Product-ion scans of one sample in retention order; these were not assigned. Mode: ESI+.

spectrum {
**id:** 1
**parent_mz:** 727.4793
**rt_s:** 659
122.098, int 308; 150.133, int 291; 158.962, int 669; 161.101, int 302; 163.099, int 360; 180.080, int 291;
216.138, int 587; 227.967, int 360; 252.886, int 302; 259.200, int 459; 263.156, int 523; 272.196, int 424;
277.114, int 279; 294.941, int 291; 300.122, int 302; 305.186, int 314; 306.132, int 308; 306.176, int 291;
331.218, int 291; 385.235, int 465; 386.227, int 326; 391.165, int 279; 396.231, int 355; 397.218, int 547;
409.229, int 581; 428.214, int 291; 428.304, int 430; 455.321, int 285; 459.211, int 302; 527.928, int 279;
660.808, int 477; 685.425, int 471; 685.435, int 337; 686.431, int 518; 686.493, int 424; 725.473, int 1000
}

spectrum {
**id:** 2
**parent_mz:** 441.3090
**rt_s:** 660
371.162, int 48; 438.237, int 67; 438.505, int 1000; 439.255, int 41; 439.509, int 833
}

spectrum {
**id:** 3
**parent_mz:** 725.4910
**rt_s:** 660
101.059, int 273; 169.112, int 255; 176.122, int 291; 184.107, int 273; 192.113, int 264; 203.201, int 232;
212.120, int 264; 218.142, int 236; 226.957, int 386; 231.154, int 296; 244.164, int 350; 248.145, int 255;
259.199, int 423; 272.201, int 632; 273.212, int 350; 291.190, int 323; 294.941, int 241; 297.280, int 291;
303.198, int 268; 313.151, int 250; 352.253, int 255; 396.222, int 1000; 397.232, int 591; 398.222, int 332;
409.235, int 754; 410.226, int 414; 455.299, int 259; 574.882, int 241; 579.016, int 236; 666.791, int 250;
685.430, int 373; 686.444, int 286; 686.523, int 255; 688.563, int 309; 722.493, int 345; 723.440, int 350
}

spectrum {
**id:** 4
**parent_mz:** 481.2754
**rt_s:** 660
109.102, int 82; 149.034, int 92; 151.079, int 104; 157.097, int 72; 158.965, int 70; 177.090, int 142;
187.116, int 75; 188.100, int 73; 204.087, int 94; 206.891, int 78; 219.169, int 77; 226.959, int 80;
227.139, int 107; 232.987, int 87; 261.195, int 70; 266.102, int 70; 268.164, int 70; 282.315, int 68;
283.178, int 67; 290.151, int 82; 291.253, int 78; 308.200, int 77; 345.945, int 75; 378.413, int 77;
393.207, int 89; 399.361, int 65; 413.272, int 72; 426.418, int 67; 435.356, int 97; 441.299, int 1000;
442.309, int 252; 446.390, int 70; 447.197, int 73; 475.261, int 77; 479.323, int 85; 479.360, int 90
}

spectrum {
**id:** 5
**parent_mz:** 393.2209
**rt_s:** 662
135.102, int 627; 140.105, int 693; 149.034, int 467; 158.962, int 827; 193.975, int 813; 217.047, int 587;
218.915, int 507; 243.969, int 707; 359.242, int 467; 391.185, int 1000; 391.211, int 973; 391.284, int 493
}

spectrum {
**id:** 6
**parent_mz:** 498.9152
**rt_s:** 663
122.100, int 99; 158.963, int 229; 165.167, int 80; 175.013, int 80; 178.007, int 80; 184.896, int 101;
226.951, int 700; 228.950, int 103; 247.146, int 92; 254.294, int 90; 294.940, int 183; 295.940, int 86;
313.236, int 84; 320.862, int 141; 333.143, int 90; 333.176, int 88; 346.803, int 113; 358.300, int 113;
362.933, int 223; 420.775, int 128; 429.380, int 107; 431.911, int 84; 432.366, int 107; 441.295, int 105;
442.313, int 92; 455.315, int 1000; 456.313, int 326; 457.323, int 191; 461.337, int 84; 473.241, int 103;
478.540, int 84; 495.304, int 97; 495.809, int 109; 496.330, int 202; 496.543, int 118; 497.363, int 214
}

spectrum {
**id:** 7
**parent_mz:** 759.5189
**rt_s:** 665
122.039, int 210; 135.035, int 166; 139.111, int 169; 154.054, int 166; 212.111, int 180; 226.960, int 593;
237.120, int 163; 248.149, int 258; 281.190, int 163; 291.147, int 159; 317.918, int 183; 339.213, int 173;
359.258, int 237; 361.194, int 813; 362.200, int 227; 363.208, int 173; 368.403, int 156; 373.222, int 156;
443.377, int 180; 445.293, int 1000; 446.296, int 176; 447.287, int 230; 447.357, int 210; 463.228, int 200;
502.370, int 159; 519.389, int 159; 556.866, int 169; 622.394, int 163; 655.446, int 207; 693.524, int 210;
711.474, int 173; 755.791, int 190; 756.594, int 346; 757.484, int 169; 757.521, int 176; 757.615, int 237
}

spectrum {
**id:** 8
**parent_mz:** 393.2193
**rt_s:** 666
105.069, int 553; 110.066, int 753; 149.028, int 1000; 158.964, int 659; 238.915, int 518; 325.067, int 518;
325.214, int 518; 350.280, int 471; 390.191, int 459; 390.375, int 436; 391.203, int 400; 391.244, int 447
}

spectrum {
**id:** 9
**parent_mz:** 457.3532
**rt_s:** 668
120.967, int 66; 233.091, int 86; 345.215, int 385; 346.216, int 71; 363.226, int 73; 455.314, int 1000
}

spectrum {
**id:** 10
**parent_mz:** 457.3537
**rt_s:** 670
120.967, int 58; 233.092, int 223; 289.091, int 44; 345.216, int 263; 346.220, int 85; 414.279, int 41;
415.285, int 51; 417.311, int 46; 454.309, int 46; 454.376, int 45; 455.311, int 1000
}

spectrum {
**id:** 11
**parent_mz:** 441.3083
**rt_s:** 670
169.003, int 43; 172.016, int 46; 174.975, int 41; 181.168, int 43; 185.091, int 44; 214.256, int 41;
245.107, int 45; 305.182, int 52; 403.297, int 93; 403.393, int 47; 438.236, int 83; 438.504, int 1000;
439.506, int 733
}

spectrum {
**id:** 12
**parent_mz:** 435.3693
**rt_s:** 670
98.985, int 730; 100.988, int 323; 129.981, int 263; 149.025, int 1000; 155.065, int 299; 158.964, int 311;
167.030, int 323; 184.893, int 263; 211.100, int 240; 214.257, int 222; 226.989, int 251; 240.260, int 299;
242.277, int 425; 250.887, int 293; 263.140, int 245; 265.962, int 329; 283.971, int 263; 307.170, int 245;
320.872, int 204; 343.284, int 251; 346.250, int 234; 366.065, int 263; 367.185, int 210; 371.168, int 245;
415.307, int 245; 417.256, int 263; 418.264, int 234; 432.335, int 222; 433.135, int 281; 433.217, int 287
}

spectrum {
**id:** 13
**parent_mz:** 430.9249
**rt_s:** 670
90.974, int 90; 133.107, int 92; 149.026, int 104; 150.135, int 162; 157.094, int 107; 158.960, int 170;
159.967, int 90; 177.108, int 84; 226.950, int 1000; 227.949, int 158; 228.960, int 102; 243.208, int 72;
294.923, int 76; 294.948, int 84; 311.295, int 53; 416.269, int 72; 417.191, int 78; 428.234, int 117;
428.296, int 84; 428.340, int 57; 428.380, int 119; 429.231, int 61; 429.315, int 289
}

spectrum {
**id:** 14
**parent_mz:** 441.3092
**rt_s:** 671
218.138, int 59; 267.228, int 44; 271.899, int 46; 345.284, int 45; 403.292, int 99; 421.305, int 67;
438.230, int 91; 438.502, int 1000; 439.226, int 42; 439.284, int 46; 439.507, int 949
}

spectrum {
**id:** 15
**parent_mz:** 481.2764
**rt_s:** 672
150.133, int 236; 179.074, int 205; 189.016, int 210; 212.107, int 205; 213.183, int 190; 223.174, int 246;
226.949, int 215; 249.069, int 221; 256.259, int 195; 267.257, int 185; 272.319, int 226; 273.127, int 231;
280.140, int 262; 293.175, int 251; 314.080, int 205; 329.167, int 195; 342.252, int 210; 347.113, int 282;
352.381, int 195; 359.241, int 200; 362.934, int 205; 395.120, int 262; 404.296, int 221; 406.046, int 231;
407.972, int 179; 433.337, int 195; 439.198, int 179; 440.322, int 179; 441.157, int 200; 441.299, int 1000;
442.297, int 497; 447.426, int 282; 461.408, int 236; 471.345, int 185; 477.298, int 205; 479.246, int 497
}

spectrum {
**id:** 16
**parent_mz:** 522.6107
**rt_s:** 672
107.966, int 173; 111.039, int 162; 131.015, int 158; 186.128, int 173; 217.105, int 215; 218.923, int 177;
232.904, int 181; 253.044, int 173; 268.302, int 181; 270.317, int 546; 298.346, int 165; 300.960, int 169;
304.973, int 165; 310.207, int 169; 314.101, int 173; 314.295, int 165; 367.073, int 162; 381.253, int 231;
381.288, int 238; 424.008, int 162; 441.311, int 162; 443.287, int 173; 455.313, int 1000; 456.146, int 158;
456.301, int 235; 457.179, int 162; 457.234, int 196; 466.456, int 231; 483.377, int 173; 485.338, int 185;
486.369, int 165; 487.203, int 158; 489.431, int 219; 518.829, int 265; 519.411, int 358
}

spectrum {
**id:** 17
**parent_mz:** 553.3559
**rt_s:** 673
112.058, int 40; 129.987, int 41; 151.969, int 42; 157.086, int 41; 197.970, int 51; 198.226, int 40;
239.114, int 41; 259.115, int 74; 268.306, int 40; 310.312, int 40; 317.130, int 43; 428.118, int 42;
441.222, int 88; 492.548, int 53; 497.277, int 1000; 498.277, int 445; 499.285, int 95; 550.629, int 222;
551.359, int 261; 551.630, int 126
}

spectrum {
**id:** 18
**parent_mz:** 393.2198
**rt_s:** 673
130.067, int 442; 134.098, int 547; 149.025, int 384; 158.961, int 512; 167.025, int 512; 167.043, int 454;
172.108, int 558; 173.122, int 500; 174.026, int 500; 190.093, int 477; 215.032, int 512; 227.198, int 663;
243.059, int 512; 256.964, int 454; 269.186, int 489; 270.804, int 465; 306.124, int 523; 322.244, int 547;
325.062, int 489; 327.045, int 454; 327.217, int 407; 368.202, int 477; 370.125, int 419; 391.201, int 1000;
391.310, int 500
}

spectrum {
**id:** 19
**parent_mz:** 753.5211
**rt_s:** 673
108.092, int 287; 126.140, int 282; 145.110, int 230; 158.960, int 306; 160.072, int 249; 197.135, int 306;
203.127, int 345; 216.133, int 345; 217.135, int 273; 226.952, int 364; 237.174, int 278; 242.191, int 282;
253.164, int 263; 258.181, int 254; 260.192, int 268; 265.167, int 292; 272.200, int 512; 273.104, int 407;
284.195, int 239; 296.990, int 306; 331.225, int 297; 396.220, int 1000; 397.223, int 832; 408.226, int 278;
409.251, int 239; 422.289, int 335; 432.075, int 235; 459.209, int 306; 475.165, int 301; 499.359, int 249;
554.359, int 244; 589.254, int 239; 684.429, int 316; 749.555, int 440; 750.547, int 254; 751.519, int 349
}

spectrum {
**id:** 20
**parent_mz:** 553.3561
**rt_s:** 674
90.975, int 80; 111.024, int 71; 141.055, int 90; 163.124, int 90; 199.109, int 83; 200.106, int 73;
203.140, int 75; 207.095, int 78; 277.182, int 83; 289.190, int 80; 294.171, int 80; 297.301, int 105;
299.064, int 88; 317.033, int 107; 351.059, int 80; 358.784, int 88; 414.199, int 80; 419.993, int 105;
436.297, int 110; 441.217, int 178; 442.224, int 85; 455.414, int 76; 482.514, int 85; 493.555, int 90;
497.275, int 1000; 498.277, int 161; 499.270, int 124; 506.575, int 85; 516.284, int 73; 538.308, int 83;
550.624, int 501; 551.032, int 93; 551.353, int 684; 551.418, int 95; 551.627, int 482; 551.817, int 78
}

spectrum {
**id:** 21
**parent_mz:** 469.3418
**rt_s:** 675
116.082, int 290; 128.981, int 260; 159.006, int 272; 172.148, int 1000; 175.048, int 260; 189.058, int 296;
226.996, int 420; 266.013, int 491; 268.086, int 243; 283.231, int 249; 289.141, int 290; 381.354, int 243;
385.245, int 390; 394.927, int 284; 399.364, int 237; 400.299, int 237; 400.821, int 231; 402.124, int 231;
403.294, int 302; 405.202, int 243; 411.329, int 349; 411.394, int 284; 426.473, int 302; 427.363, int 485;
431.984, int 260; 436.466, int 237; 451.512, int 231; 466.396, int 284; 466.432, int 544; 466.905, int 314;
467.399, int 485; 467.463, int 420
}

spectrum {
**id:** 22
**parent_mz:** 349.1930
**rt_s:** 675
160.165, int 588; 193.164, int 671; 195.116, int 636; 266.330, int 435; 330.155, int 412; 336.078, int 565;
347.201, int 365; 347.237, int 883; 347.277, int 412; 347.328, int 1000
}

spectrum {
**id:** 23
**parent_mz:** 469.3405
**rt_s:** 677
113.118, int 389; 116.073, int 407; 130.013, int 389; 172.151, int 1000; 201.000, int 380; 201.214, int 491;
203.078, int 472; 205.085, int 352; 207.139, int 370; 226.995, int 611; 246.181, int 454; 266.017, int 722;
268.068, int 333; 273.273, int 435; 285.063, int 389; 292.209, int 509; 340.963, int 352; 354.085, int 398;
374.271, int 407; 385.261, int 398; 396.220, int 407; 399.271, int 333; 410.368, int 352; 421.457, int 324;
423.408, int 343; 427.306, int 333; 427.359, int 361; 444.347, int 352; 466.421, int 491; 467.334, int 259
}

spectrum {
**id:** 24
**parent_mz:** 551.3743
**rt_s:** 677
122.129, int 710; 140.082, int 811; 143.094, int 681; 150.103, int 941; 227.001, int 681; 267.313, int 609;
283.001, int 667; 288.338, int 580; 295.001, int 580; 297.206, int 768; 309.228, int 637; 349.313, int 623;
378.296, int 637; 383.387, int 637; 395.337, int 826; 413.348, int 696; 417.305, int 594; 463.292, int 811;
465.333, int 637; 476.407, int 609; 481.362, int 913; 483.285, int 623; 492.659, int 724; 497.402, int 594;
503.358, int 594; 503.476, int 681; 517.433, int 913; 520.456, int 667; 548.717, int 1000; 549.291, int 609;
549.636, int 724; 549.697, int 855
}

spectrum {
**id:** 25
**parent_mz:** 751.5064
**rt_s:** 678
130.092, int 66; 165.131, int 66; 166.120, int 77; 191.157, int 73; 216.176, int 104; 226.998, int 122;
237.204, int 68; 239.170, int 90; 257.189, int 103; 258.265, int 91; 259.239, int 117; 269.019, int 72;
272.250, int 112; 273.272, int 66; 279.199, int 96; 301.018, int 80; 303.037, int 70; 363.000, int 94;
393.241, int 66; 396.295, int 485; 396.360, int 83; 397.292, int 134; 397.458, int 70; 409.313, int 93;
420.312, int 66; 457.290, int 84; 459.316, int 132; 483.300, int 1000; 484.305, int 271; 485.300, int 198;
531.481, int 68; 574.546, int 89; 683.568, int 96; 747.661, int 70; 747.748, int 69; 749.686, int 70
}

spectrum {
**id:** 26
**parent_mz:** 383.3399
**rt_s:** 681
186.139, int 474; 198.096, int 557; 214.161, int 495; 226.995, int 1000; 233.152, int 454; 236.191, int 485;
242.981, int 516; 252.299, int 495; 261.019, int 629; 313.242, int 474; 323.283, int 464; 331.244, int 505;
337.213, int 577; 351.322, int 454; 352.341, int 454; 359.389, int 474; 367.251, int 495
}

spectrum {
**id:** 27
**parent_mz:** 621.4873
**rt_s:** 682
138.085, int 210; 195.220, int 162; 225.158, int 147; 227.031, int 203; 227.035, int 197; 235.223, int 1000;
236.221, int 157; 237.232, int 160; 250.209, int 172; 250.285, int 140; 267.211, int 172; 281.244, int 167;
292.307, int 190; 295.061, int 137; 329.372, int 165; 351.389, int 150; 379.382, int 140; 394.412, int 172;
407.432, int 160; 408.440, int 147; 421.306, int 185; 449.505, int 227; 463.509, int 177; 477.534, int 155;
507.564, int 150; 535.603, int 182; 547.605, int 490; 548.608, int 333; 555.101, int 135; 573.721, int 135;
603.688, int 232; 618.718, int 140; 619.644, int 312; 619.685, int 260; 619.721, int 412; 619.730, int 252
}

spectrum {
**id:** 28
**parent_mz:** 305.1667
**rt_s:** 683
120.143, int 591; 129.077, int 387; 166.124, int 484; 169.068, int 495; 303.216, int 1000; 303.254, int 301;
303.262, int 484; 303.341, int 387
}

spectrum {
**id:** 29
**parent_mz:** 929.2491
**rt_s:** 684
147.090, int 273; 223.113, int 591; 241.147, int 414; 267.051, int 509; 269.042, int 286; 283.108, int 550;
285.062, int 345; 286.068, int 300; 297.135, int 332; 299.123, int 686; 300.128, int 323; 325.065, int 291;
328.033, int 245; 341.083, int 395; 343.075, int 491; 355.138, int 877; 356.139, int 859; 357.132, int 459;
359.108, int 495; 359.141, int 386; 360.092, int 427; 361.101, int 291; 371.181, int 1000; 372.175, int 455;
373.169, int 768; 374.170, int 327; 431.163, int 250; 445.199, int 286; 446.203, int 414; 447.206, int 700;
510.684, int 259; 519.260, int 359; 891.409, int 277; 910.765, int 255; 925.823, int 436; 927.465, int 618
}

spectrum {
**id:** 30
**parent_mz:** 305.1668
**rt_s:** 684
91.075, int 778; 95.967, int 603; 131.910, int 698; 237.037, int 1000; 239.026, int 555; 262.147, int 587;
303.199, int 857
}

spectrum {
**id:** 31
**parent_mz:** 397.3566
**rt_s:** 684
96.104, int 588; 97.082, int 809; 105.094, int 927; 109.087, int 868; 121.125, int 1000; 123.108, int 588;
133.131, int 515; 135.142, int 853; 160.126, int 515; 163.149, int 647; 187.155, int 588; 203.221, int 677;
211.189, int 426; 214.209, int 574; 226.997, int 515; 231.138, int 809; 245.240, int 750; 246.825, int 677;
253.259, int 633; 283.327, int 883; 296.319, int 574; 300.195, int 544; 301.351, int 780; 302.360, int 529;
309.333, int 691; 313.310, int 662; 328.042, int 942; 336.288, int 559; 348.280, int 618; 361.401, int 706;
380.424, int 559; 394.280, int 603; 395.273, int 706; 395.300, int 736; 395.361, int 794; 395.398, int 618
}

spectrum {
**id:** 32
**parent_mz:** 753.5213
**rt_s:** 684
138.974, int 138; 149.153, int 131; 177.151, int 226; 178.158, int 149; 198.902, int 151; 203.166, int 182;
216.179, int 292; 245.218, int 231; 258.142, int 138; 258.225, int 133; 263.208, int 146; 272.252, int 505;
273.260, int 151; 277.165, int 131; 291.236, int 167; 312.195, int 151; 313.239, int 136; 365.302, int 167;
396.295, int 1000; 397.300, int 290; 407.354, int 162; 413.089, int 144; 447.990, int 146; 454.262, int 136;
458.288, int 233; 459.301, int 238; 460.300, int 218; 517.457, int 149; 621.596, int 454; 653.592, int 136;
661.626, int 167; 707.635, int 223; 749.684, int 185; 750.615, int 185; 750.654, int 177; 751.652, int 167
}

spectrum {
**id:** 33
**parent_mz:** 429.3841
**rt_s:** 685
135.082, int 121; 138.104, int 59; 139.078, int 64; 146.117, int 52; 149.096, int 123; 158.967, int 238;
163.110, int 391; 164.119, int 54; 164.896, int 52; 165.091, int 1000; 165.129, int 56; 166.095, int 181;
177.091, int 169; 179.109, int 55; 187.148, int 56; 189.134, int 60; 191.110, int 195; 201.122, int 53;
205.125, int 211; 217.153, int 53; 226.952, int 588; 233.155, int 63; 247.170, int 71; 257.192, int 53;
259.068, int 56; 261.184, int 78; 275.213, int 52; 293.113, int 61; 303.232, int 100; 311.296, int 58;
362.928, int 104; 401.347, int 66; 404.330, int 55; 427.236, int 69; 427.313, int 59; 427.359, int 54
}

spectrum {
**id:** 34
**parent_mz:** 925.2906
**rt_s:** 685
147.066, int 146; 158.966, int 161; 223.061, int 282; 225.042, int 313; 269.000, int 137; 281.055, int 458;
283.041, int 154; 285.012, int 217; 286.021, int 137; 287.014, int 139; 297.081, int 128; 299.066, int 311;
300.064, int 121; 301.059, int 224; 312.775, int 123; 341.021, int 291; 342.018, int 166; 355.069, int 1000;
356.070, int 485; 357.072, int 233; 359.033, int 271; 360.034, int 170; 371.104, int 640; 372.102, int 313;
373.100, int 224; 374.104, int 148; 429.089, int 266; 430.095, int 166; 445.120, int 376; 446.127, int 322;
447.119, int 226; 448.119, int 156; 519.143, int 172; 521.131, int 127; 621.469, int 141; 921.999, int 257
}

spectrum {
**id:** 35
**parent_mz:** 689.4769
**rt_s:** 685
135.109, int 66; 138.048, int 58; 150.129, int 57; 151.130, int 58; 173.085, int 74; 183.105, int 57;
198.052, int 141; 211.060, int 217; 235.133, int 72; 236.134, int 57; 248.145, int 97; 308.892, int 62;
360.224, int 94; 363.243, int 58; 365.229, int 68; 391.290, int 82; 407.282, int 101; 408.293, int 58;
426.253, int 59; 477.350, int 59; 503.351, int 75; 603.450, int 90; 621.470, int 1000; 622.471, int 496;
623.484, int 111; 642.103, int 60; 643.449, int 175; 645.462, int 85; 651.585, int 58; 672.552, int 58;
677.431, int 67; 686.436, int 145; 686.574, int 73; 686.660, int 64; 687.397, int 79; 687.575, int 73
}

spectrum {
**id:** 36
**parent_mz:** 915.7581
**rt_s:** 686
153.122, int 41; 226.948, int 46; 421.151, int 59; 469.367, int 1000; 470.370, int 432; 471.372, int 66;
715.456, int 107; 716.435, int 46; 912.765, int 42; 913.647, int 64; 913.761, int 44
}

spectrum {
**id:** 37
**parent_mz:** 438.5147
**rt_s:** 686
119.048, int 852; 127.146, int 907; 136.006, int 1000; 142.060, int 778; 173.060, int 796; 184.886, int 685;
215.211, int 704; 251.128, int 685; 257.112, int 722; 270.311, int 685; 275.157, int 667; 300.971, int 704;
301.002, int 778; 315.154, int 648; 371.162, int 945; 372.258, int 833; 377.860, int 648; 398.304, int 759;
398.356, int 722; 436.330, int 593; 436.388, int 907; 436.683, int 667
}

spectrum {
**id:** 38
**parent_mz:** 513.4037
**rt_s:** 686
116.059, int 136; 122.102, int 139; 189.124, int 163; 217.083, int 144; 217.191, int 123; 226.952, int 180;
235.097, int 1000; 236.093, int 316; 237.138, int 128; 254.285, int 210; 259.276, int 128; 282.322, int 210;
307.984, int 120; 318.998, int 131; 325.045, int 120; 331.088, int 123; 379.917, int 204; 408.401, int 142;
442.305, int 131; 446.398, int 153; 446.819, int 131; 447.206, int 133; 450.523, int 264; 455.515, int 131;
469.357, int 302; 470.356, int 226; 471.095, int 221; 471.322, int 120; 472.106, int 185; 510.356, int 183;
510.373, int 163; 510.385, int 221; 510.557, int 640; 510.847, int 330; 510.881, int 234; 511.560, int 425
}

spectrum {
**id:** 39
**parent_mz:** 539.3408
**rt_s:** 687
119.014, int 274; 184.069, int 219; 197.155, int 284; 226.941, int 204; 226.962, int 204; 251.077, int 264;
254.287, int 294; 255.157, int 199; 265.951, int 204; 270.972, int 234; 282.295, int 199; 284.321, int 214;
310.274, int 254; 339.246, int 249; 345.001, int 234; 373.202, int 204; 399.168, int 338; 400.168, int 224;
401.295, int 194; 402.284, int 244; 404.162, int 194; 439.227, int 204; 450.197, int 224; 469.364, int 1000;
470.373, int 542; 473.397, int 254; 493.579, int 199; 499.404, int 363; 500.387, int 219; 508.802, int 224;
536.592, int 672; 537.226, int 269; 537.266, int 234; 537.317, int 199; 537.441, int 199; 537.604, int 328
}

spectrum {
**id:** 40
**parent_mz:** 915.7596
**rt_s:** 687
136.117, int 51; 223.079, int 48; 228.214, int 47; 265.949, int 44; 294.948, int 42; 314.999, int 43;
315.154, int 46; 321.197, int 42; 388.852, int 45; 394.260, int 42; 448.232, int 44; 469.365, int 1000;
470.367, int 302; 471.373, int 118; 483.334, int 40; 544.272, int 45; 583.865, int 41; 697.435, int 52;
812.520, int 44; 913.676, int 62; 913.752, int 54
}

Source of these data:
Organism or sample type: Cyanobacteria
Mass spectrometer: maXis
Preparation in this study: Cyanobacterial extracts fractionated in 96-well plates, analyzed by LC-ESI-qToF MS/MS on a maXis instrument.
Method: LC-ESI-qToF MS/MS, maXis
Dataset: Cyanobacteria
